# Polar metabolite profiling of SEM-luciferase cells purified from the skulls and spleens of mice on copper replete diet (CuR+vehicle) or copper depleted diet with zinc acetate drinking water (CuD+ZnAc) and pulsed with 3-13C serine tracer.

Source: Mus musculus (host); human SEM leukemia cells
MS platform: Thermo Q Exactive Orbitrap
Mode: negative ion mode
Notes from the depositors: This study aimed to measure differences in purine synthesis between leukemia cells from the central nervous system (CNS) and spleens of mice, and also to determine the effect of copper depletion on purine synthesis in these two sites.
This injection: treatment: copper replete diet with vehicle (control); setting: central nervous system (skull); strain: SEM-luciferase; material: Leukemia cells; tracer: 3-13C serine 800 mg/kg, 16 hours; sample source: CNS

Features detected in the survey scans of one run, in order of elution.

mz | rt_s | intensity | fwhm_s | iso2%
216.951 | 636 | 4.8e5 | 14 | -
424.078 | 636 | 4.6e5 | 10 | -
449.037 | 636 | 3.7e5 | 24 | -
563.937 | 636 | 3.7e5 | 16 | -
573.966 | 636 | 3.2e5 | 14 | -
781.964 | 636 | 2.6e5 | 10 | -
506.293 | 636 | 2.2e5 | 8 | -
304.983 | 637 | 9.7e5 | 22 | -
744.088 | 637 | 6.7e5 | 14 | -
282.085 | 637 | 6.4e5 | 13 | -
500.974 | 637 | 4.6e5 | 16 | -
163.062 | 637 | 3.7e5 | 17 | -
173.046 | 637 | 3.1e5 | 90 | -
293.487 | 637 | 3.0e5 | 16 | -
106.023 | 637 | 2.9e5 | 23 | -
383.048 | 637 | 2.8e5 | 43 | -
521.062 | 637 | 2.5e5 | 8 | -
171.103 | 637 | 2.4e5 | 7 | -
359.991 | 638 | 1.4e6 | 14 | -
200.994 | 638 | 1.0e6 | 13 | -
372.005 | 638 | 8.2e5 | 17 | -
290.968 | 638 | 7.5e5 | 14 | -
280.024 | 638 | 5.1e5 | 11 | -
815.978 | 638 | 2.8e5 | 6 | -
647.010 | 638 | 2.4e5 | 14 | -
352.974 | 638 | 2.2e5 | 21 | -
269.213 | 638 | 2.2e5 | 38 | -
180.522 | 639 | 2.3e6 | 13 | -
353.010 | 639 | 1.8e6 | 17 | -
309.047 | 639 | 1.5e6 | 16 | -
371.540 | 639 | 7.6e5 | 16 | -
570.076 | 639 | 6.1e5 | 14 | -
384.034 | 639 | 5.8e5 | 12 | -
766.060 | 639 | 5.3e5 | 9 | -
262.019 | 639 | 3.5e5 | 18 | -
396.973 | 639 | 3.2e5 | 16 | -
229.013 | 639 | 3.1e5 | 15 | -
189.022 | 639 | 2.6e5 | 10 | -
748.013 | 639 | 2.4e5 | 8 | -
135.971 | 639 | 2.2e5 | 5 | -
